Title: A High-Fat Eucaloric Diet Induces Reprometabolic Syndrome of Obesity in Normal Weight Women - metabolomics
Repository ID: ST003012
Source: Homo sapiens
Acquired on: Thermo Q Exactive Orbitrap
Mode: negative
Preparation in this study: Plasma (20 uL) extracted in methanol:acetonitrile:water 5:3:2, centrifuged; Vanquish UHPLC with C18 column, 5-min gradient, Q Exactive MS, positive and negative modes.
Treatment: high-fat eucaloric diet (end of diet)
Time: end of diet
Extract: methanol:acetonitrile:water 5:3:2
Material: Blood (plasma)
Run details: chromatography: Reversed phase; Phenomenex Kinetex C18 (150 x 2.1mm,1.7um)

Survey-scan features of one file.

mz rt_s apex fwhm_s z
164.944 251 3.1e4 5 -
209.961 251 1.4e5 10 -
159.978 251 6.5e4 10 -
204.904 251 5.5e4 15 -
336.958 251 4.0e4 6 -
212.937 251 3.7e4 19 -
102.987 251 2.9e4 8 -
171.498 251 2.3e4 5 -
123.066 251 1.9e4 3 -
232.084 252 3.8e4 15 -
188.013 252 3.3e4 6 -
220.084 252 3.0e4 8 -
223.083 252 2.7e4 10 -
174.991 252 2.8e5 14 -
147.030 252 5.1e4 20 -
116.933 252 4.4e4 17 -
274.957 252 2.9e4 11 -
274.918 252 2.6e4 13 -
189.041 252 2.3e4 9 -
127.050 252 2.0e5 28 -
139.050 252 2.0e5 19 -
119.024 252 2.0e5 19 -
152.046 252 1.9e5 24 -
237.871 252 1.9e5 35 -
210.958 252 1.8e5 16 -
166.061 252 1.6e5 21 -
154.061 252 1.4e5 28 -
178.061 252 1.3e5 34 -
242.873 252 1.2e5 33 -
135.019 252 1.2e5 22 -
239.871 252 1.1e5 34 -
179.057 252 1.0e5 14 -
152.970 252 8.7e4 10 -
218.006 252 7.8e4 13 -
149.035 252 7.2e4 11 -
176.046 252 6.8e4 14 -
85.039 252 5.6e4 24 -
165.041 252 5.3e4 26 -
132.019 252 4.8e4 21 -
194.056 252 4.2e4 22 -
108.027 252 3.6e4 14 -
192.964 252 3.6e4 10 -
218.068 252 3.6e4 17 -
366.950 252 3.6e4 6 -
244.084 252 3.4e4 2 -
178.073 252 3.1e4 13 -
172.997 252 3.1e4 4 -
77.013 252 3.1e4 20 -
206.068 252 2.5e4 3 -
330.984 252 2.5e4 5 -
240.871 253 2.6e5 36 -
98.035 253 1.7e5 19 -
96.976 253 8.5e4 4 -
137.046 253 8.1e4 23 -
84.019 253 7.3e4 20 -
252.970 253 5.8e4 10 -
142.061 253 3.5e4 19 -
196.072 253 3.2e4 17 -
352.935 253 3.0e4 7 -
221.068 253 2.5e4 14 -
94.003 253 4.5e4 25 -
203.990 254 6.7e4 14 -
167.057 254 4.0e4 24 -
220.996 254 2.7e4 9 -
121.003 254 2.6e4 22 -
193.072 254 1.0e5 18 -
169.061 254 9.9e4 25 -
196.943 254 6.3e4 21 -
92.013 254 2.5e4 10 -
110.071 254 2.5e4 4 -
136.039 254 2.4e4 8 -
116.934 254 2.1e4 6 -
132.981 254 1.0e5 14 -
200.880 254 4.5e4 16 -
100.925 254 2.4e4 4 -
194.927 254 2.3e4 3 -
150.889 254 2.2e4 11 -
260.942 254 2.0e4 3 -
258.923 254 1.8e4 4 -
160.976 255 3.7e5 15 -
161.893 255 3.4e5 30 -
158.892 255 3.2e5 28 -
90.970 255 5.7e4 12 -
260.902 255 5.1e4 15 -
167.045 255 4.1e4 21 -
117.019 255 4.0e4 8 -
84.021 255 3.9e4 31 -
209.068 255 3.6e4 14 -
270.926 255 3.4e4 14 -
258.943 255 2.9e4 7 -
164.895 255 3.4e5 30 -
146.960 255 3.1e5 16 -
238.870 255 2.0e5 36 -
234.872 255 1.7e5 36 -
224.938 255 1.6e5 15 -
238.954 255 1.5e5 12 -
118.965 255 1.4e5 14 -
150.937 255 6.6e4 14 -
178.932 255 5.6e4 15 -
256.910 255 4.8e4 15 -
172.885 255 4.6e4 17 -
246.887 255 4.1e4 31 -
214.896 255 3.9e4 16 -
192.948 255 3.5e4 12 -
201.904 255 3.2e4 15 -
206.980 255 3.1e4 9 -
178.942 255 2.4e4 22 -
131.045 255 2.4e4 4 -
125.928 255 2.2e4 16 -
195.052 255 2.0e4 3 -
116.961 255 2.3e4 22 -
142.943 256 1.7e4 5 -
115.002 256 1.6e4 5 -
114.055 256 1.5e4 7 -
146.922 257 1.8e4 4 -
144.040 258 1.7e4 2 -
161.012 258 1.7e4 5 -
176.082 258 1.6e4 5 -
141.091 258 1.6e4 3 -
185.056 258 1.6e4 18 -
156.920 258 1.6e4 3 -
135.944 259 1.3e4 3 -
134.896 260 2.4e4 6 -
258.943 260 2.2e4 5 -
130.956 260 2.0e4 4 -
233.867 261 1.8e4 7 -
136.936 261 1.4e4 5 -
236.870 261 1.1e5 35 -
168.948 261 4.2e4 26 -
292.837 261 3.0e4 8 -
195.052 261 2.5e4 12 -
139.943 261 2.1e4 12 -
158.056 261 1.9e4 7 -
207.052 261 1.8e4 19 -
172.051 261 1.6e4 3 -
314.916 261 1.5e4 3 -
118.926 262 4.0e5 15 -
262.819 262 2.3e4 13 -
219.088 262 2.0e4 3 -
228.915 262 2.0e4 3 -
165.030 262 2.0e4 13 -
155.056 262 1.8e4 7 -
256.866 262 1.7e4 5 -
134.046 262 1.7e4 13 -
136.039 262 1.7e4 5 -
260.818 262 1.4e4 5 -
181.966 262 1.4e4 5 -
218.068 262 1.3e4 3 -
258.923 262 1.8e4 4 -
183.052 262 1.5e4 4 -
101.932 263 1.8e4 7 -
142.943 263 1.7e4 7 -
202.029 263 1.6e4 3 -
197.067 263 1.4e4 6 -
206.057 263 1.2e4 4 -
316.779 264 1.8e4 8 -
269.983 264 2.2e4 13 -
183.934 264 1.6e4 8 -
210.900 264 1.3e4 2 -
256.846 265 1.3e4 4 -
183.052 266 1.4e4 2 -
116.923 267 7.5e4 8 -
99.990 267 2.2e4 4 -
138.018 267 1.7e4 14 -
258.923 267 1.6e4 3 -
258.944 267 1.6e4 14 -
161.011 267 1.5e4 20 -
116.940 267 1.4e4 5 -
258.906 267 1.2e4 2 -
218.068 267 1.2e4 2 -
117.931 267 1.8e4 13 -
228.915 267 1.4e4 3 -
135.038 267 1.3e4 4 -
145.086 267 1.3e4 3 -
151.025 267 1.2e4 7 -
172.965 267 1.2e4 4 -
165.018 268 1.5e4 24 -
146.045 268 1.5e4 9 -
173.104 268 1.3e4 5 -
269.861 269 1.3e4 5 -
253.866 269 1.3e4 7 -
254.865 269 1.2e4 8 -
172.964 270 1.3e4 2 -
146.922 270 1.2e4 11 -
270.860 270 1.1e4 7 -
256.866 270 2.0e4 10 -
210.913 270 1.4e4 5 -
258.923 270 1.3e4 5 -
307.907 270 1.3e4 21 -
196.910 270 1.2e4 2 -
145.086 271 1.2e4 5 -
100.998 271 1.6e5 6 -
151.014 271 1.2e4 16 -
198.905 272 1.1e4 3 -
83.026 272 1.6e4 4 -
75.018 272 1.2e4 7 -
118.926 273 2.3e5 3 -
116.924 273 5.5e4 2 -
272.861 273 2.1e4 13 -
145.032 273 1.4e4 9 -
147.040 273 1.4e4 21 -
215.914 273 1.3e4 7 -
155.056 273 1.2e4 9 -
228.915 273 1.2e4 7 -
276.879 273 1.2e4 13 -
134.046 273 1.1e4 14 -
176.075 273 1.1e4 3 -
190.062 274 1.2e4 5 -
139.943 274 1.1e4 4 -
88.039 275 1.2e4 15 -
93.044 275 1.1e4 5 -
115.002 275 1.7e4 27 -
210.900 275 1.2e4 5 -
150.889 275 1.2e4 4 -
210.931 275 1.2e4 2 -
116.924 276 4.5e4 5 -
342.798 276 1.2e4 3 -
171.498 276 1.2e4 7 -
159.030 276 1.1e4 9 -
233.979 276 1.1e4 3 -
92.964 276 1.3e4 8 -
155.007 276 1.1e4 13 -
117.020 278 1.1e4 5 -
150.946 280 1.3e4 13 -
127.977 280 1.2e4 14 -
96.027 280 1.1e4 2 -
118.926 281 2.0e5 4 -
116.961 281 1.4e4 5 -
258.923 281 1.2e4 9 -
176.075 282 1.1e4 14 -
198.901 282 1.1e4 3 -
256.919 282 1.1e4 4 -
199.919 282 1.1e4 4 -
215.914 283 1.2e4 13 -
118.926 284 2.4e5 2 -
247.886 284 1.3e4 9 -
183.077 284 1.2e4 6 -
112.026 284 1.1e4 10 -
96.027 286 1.2e4 7 -
187.072 286 1.2e4 10 -
142.989 286 1.1e4 6 -
80.000 288 2.0e4 4 -
118.003 288 1.4e4 3 -
149.936 289 1.3e4 5 -
206.897 289 1.1e4 8 -
204.903 290 1.2e4 11 -
256.958 290 1.1e4 6 -
116.923 290 4.8e4 14 -
115.002 290 1.4e4 6 -
151.014 290 1.3e4 5 -
128.009 290 1.2e4 15 -
233.978 290 1.1e4 8 -
195.939 290 1.1e4 8 -
247.886 290 1.1e4 5 -
146.071 290 1.1e4 3 -
350.861 291 1.2e4 6 -
102.955 293 1.2e4 8 -
115.002 296 1.5e4 3 -
134.959 296 1.1e4 4 -
118.926 296 1.9e5 5 -
112.026 299 1.1e4 6 -
174.886 299 1.1e4 2 -
